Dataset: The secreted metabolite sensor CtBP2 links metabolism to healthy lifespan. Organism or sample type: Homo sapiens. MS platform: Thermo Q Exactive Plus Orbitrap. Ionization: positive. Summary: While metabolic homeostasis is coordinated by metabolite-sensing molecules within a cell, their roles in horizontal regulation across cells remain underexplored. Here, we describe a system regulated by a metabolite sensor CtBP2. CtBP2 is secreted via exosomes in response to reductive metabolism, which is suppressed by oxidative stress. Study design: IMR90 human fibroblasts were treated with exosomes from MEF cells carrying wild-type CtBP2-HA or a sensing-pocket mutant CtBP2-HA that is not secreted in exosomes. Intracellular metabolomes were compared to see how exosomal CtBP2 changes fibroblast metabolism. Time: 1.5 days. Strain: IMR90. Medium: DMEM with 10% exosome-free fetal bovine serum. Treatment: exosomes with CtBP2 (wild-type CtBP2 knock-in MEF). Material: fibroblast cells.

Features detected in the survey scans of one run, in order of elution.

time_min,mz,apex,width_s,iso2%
8.55,181.987,2.2e4,4,-
8.55,164.984,2.0e4,4,-
8.55,122.096,1.7e4,4,-
8.55,121.069,1.3e4,3,-
8.55,77.023,1.2e4,4,-
8.56,150.969,8.2e4,4,-
8.56,361.128,6.0e4,2,-
8.56,247.128,4.6e4,3,-
8.56,132.102,2.6e4,3,-
8.56,167.013,2.6e4,3,-
8.56,194.117,1.7e4,5,-
8.56,167.056,1.7e4,4,-
8.56,103.075,1.5e4,4,-
8.56,205.143,1.2e4,3,-
8.56,346.128,7.6e4,3,-
8.56,182.081,5.7e4,3,-
8.56,148.096,4.8e4,5,-
8.56,271.564,4.0e4,2,-
8.56,216.056,2.9e4,3,-
8.56,290.134,2.3e4,3,-
8.56,85.049,1.8e4,4,-
8.56,318.299,1.3e4,2,-
8.57,506.208,1.1e5,2,-
8.57,429.112,1.0e5,3,-
8.57,148.097,6.5e4,4,-
8.57,310.139,4.2e4,2,-
8.57,320.163,1.7e4,3,-
8.57,302.207,1.4e4,2,-
8.58,75.031,2.8e4,3,-
8.58,74.023,2.2e4,4,-
8.58,66.063,1.6e4,4,-
8.59,309.128,1.4e5,2,-
8.59,85.028,6.7e4,3,-
8.59,206.094,5.4e4,3,-
8.59,313.106,3.4e4,3,-
8.59,130.046,3.4e4,3,-
8.59,118.065,3.1e4,4,-
8.59,147.809,2.5e4,4,-
8.60,131.034,1.3e5,5,-
8.60,809.798,1.2e5,3,-
8.60,296.110,1.0e5,4,-
8.60,263.087,1.0e5,5,-
8.60,410.140,7.0e4,3,-
8.60,148.408,6.0e4,3,-
8.60,103.062,5.9e4,3,-
8.60,390.248,5.1e4,4,-
8.60,147.715,4.9e4,5,-
8.60,146.060,4.4e4,5,-
8.60,277.103,4.0e4,4,-
8.60,409.186,3.9e4,4,-
8.60,306.892,3.2e4,2,-
8.60,96.936,3.0e4,4,-
8.60,131.047,2.9e4,3,-
8.60,283.999,1.9e4,3,-
8.60,73.777,1.5e4,4,-
8.61,103.058,8.4e4,5,-
8.61,150.076,6.2e4,4,-
8.61,883.323,5.1e4,3,-
8.61,589.219,4.9e4,3,-
8.61,148.311,3.3e4,4,-
8.61,67.565,2.2e4,4,-
8.61,142.068,1.3e4,8,-
8.62,144.771,1.7e4,3,-
8.62,67.565,1.7e4,6,-
8.62,96.936,1.6e4,5,-
8.62,496.085,1.6e4,5,-
8.62,538.337,1.3e4,4,-
8.62,84.042,3.9e4,3,-
8.62,322.149,1.2e4,6,-
8.63,87.080,3.9e4,19,-
8.63,352.196,3.2e4,2,-
8.63,75.031,3.2e4,3,-
8.63,311.123,2.8e4,3,-
8.63,294.129,2.5e4,6,-
8.63,134.081,2.4e4,4,-
8.64,209.059,1.5e5,3,-
8.64,132.102,3.1e4,11,-
8.64,336.165,2.5e4,4,-
8.64,356.111,1.2e4,2,-
8.65,103.054,7.2e4,2,-
8.66,737.091,4.5e4,3,-
8.66,826.117,1.9e4,3,-
8.66,247.985,1.4e4,3,-
8.67,166.110,5.0e4,3,-
8.67,114.055,4.6e4,5,-
8.67,91.053,1.6e4,2,-
8.68,131.049,8.4e4,2,-
8.68,77.038,2.5e4,2,-
8.69,370.175,4.2e4,3,-
8.69,104.061,1.8e4,2,-
8.69,121.078,1.4e4,3,-
8.69,93.070,1.4e4,3,-
8.69,161.361,6.4e4,3,-
8.69,91.054,2.8e4,4,-
8.69,354.190,2.5e4,5,-
8.69,380.206,1.5e4,4,-
8.69,366.190,1.3e4,6,-
8.70,787.106,1.0e5,5,-
8.70,107.049,7.6e4,5,-
8.70,171.022,6.6e4,3,-
8.70,166.316,2.9e4,5,-
8.70,136.112,1.8e4,5,-
8.70,300.180,1.7e4,4,-
8.70,165.856,1.5e4,5,-
8.70,165.676,1.4e4,4,-
8.70,583.747,1.3e4,3,-
8.70,166.499,1.3e4,4,-
8.70,166.384,1.2e4,4,-
8.71,131.049,9.9e4,3,-
8.71,149.060,8.0e4,5,-
8.71,161.360,6.7e4,3,-
8.71,281.149,6.5e4,5,-
8.71,77.038,2.8e4,3,-
8.71,104.061,2.5e4,2,-
8.71,324.180,1.9e4,5,-
8.71,93.070,1.6e4,3,-
8.71,152.107,1.5e4,2,-
8.71,204.042,1.5e4,3,-
8.71,91.054,1.4e4,4,-
8.71,352.175,1.3e4,4,-
8.71,79.054,1.3e4,4,-
8.71,105.045,1.2e4,3,-
8.72,221.059,3.5e4,4,-
8.72,149.002,2.1e4,20,-
8.72,340.175,2.1e4,6,-
8.72,568.311,1.3e4,5,-
8.72,529.206,1.3e4,5,-
8.72,165.078,1.2e4,3,-
8.73,370.222,2.1e4,5,-
8.73,166.068,1.9e4,3,-
8.73,306.093,1.2e4,5,-
8.74,150.969,1.2e5,7,-
8.74,132.958,5.0e4,5,-
8.74,430.243,2.9e4,4,-
8.74,667.086,1.6e4,7,-
8.74,163.977,1.6e4,4,-
8.75,304.113,3.9e4,5,-
8.75,83.085,1.7e4,52,-
8.75,164.948,1.2e4,4,-
8.75,263.146,1.7e4,7,-
8.75,278.145,1.3e4,5,-
8.76,335.593,6.5e4,4,-
8.76,69.113,1.7e4,7,-
8.77,181.987,2.7e4,13,-
8.77,239.069,1.4e4,10,-
8.77,137.029,1.2e4,6,-
8.78,659.984,2.9e4,6,-
8.78,224.128,2.1e4,8,-
8.78,333.176,1.9e4,6,-
8.78,359.192,1.6e4,5,-
8.78,197.128,1.5e4,4,-
8.78,77.023,1.5e4,11,-
8.79,320.108,2.2e4,7,-
8.79,190.118,1.2e4,4,-
8.80,249.071,3.9e4,6,-
8.81,69.113,3.4e4,4,-
8.82,274.201,1.1e5,4,-
8.82,302.305,6.3e4,23,-
8.82,416.227,1.5e4,4,-
8.83,119.089,8.0e4,2,-
8.84,249.155,1.1e5,7,-
8.84,111.011,1.3e4,10,-
8.84,113.060,1.2e4,12,-
8.85,120.090,3.7e4,4,-
8.85,136.953,1.4e4,5,-
8.87,352.243,1.1e5,3,-
8.87,375.150,1.8e4,4,-
8.88,165.054,7.6e4,2,-
8.88,140.068,3.2e4,5,-
8.88,257.147,3.2e4,4,-
8.88,355.609,2.2e4,4,-
8.88,273.121,2.3e4,3,-
8.88,156.042,2.0e4,4,-
8.88,198.148,1.9e4,4,-
8.88,147.044,1.9e4,2,-
8.89,95.049,2.9e4,2,-
8.89,419.384,1.9e4,5,-
8.89,304.150,1.3e4,3,-
8.90,91.054,4.7e4,2,-
8.90,337.603,2.2e4,3,-
8.91,187.753,5.4e4,3,-
8.91,361.182,3.0e4,4,-
8.91,121.065,2.4e4,2,-
8.91,103.054,1.2e4,2,-
8.91,120.056,1.2e4,2,-
8.92,176.662,5.6e4,4,-
8.92,311.123,1.5e4,5,-
8.92,77.038,1.4e4,2,-
8.93,119.049,1.5e5,3,-
8.93,147.044,1.2e5,4,-
8.93,95.049,6.4e4,3,-
8.93,176.661,5.1e4,3,-
8.93,107.049,4.9e4,3,-
8.93,187.754,4.6e4,3,-
8.93,329.134,3.7e4,5,-
8.93,182.345,2.1e4,4,-
8.93,103.054,1.7e4,2,-
8.93,152.107,1.2e4,5,-
8.93,181.610,1.2e4,3,-
8.94,803.101,1.2e5,4,-
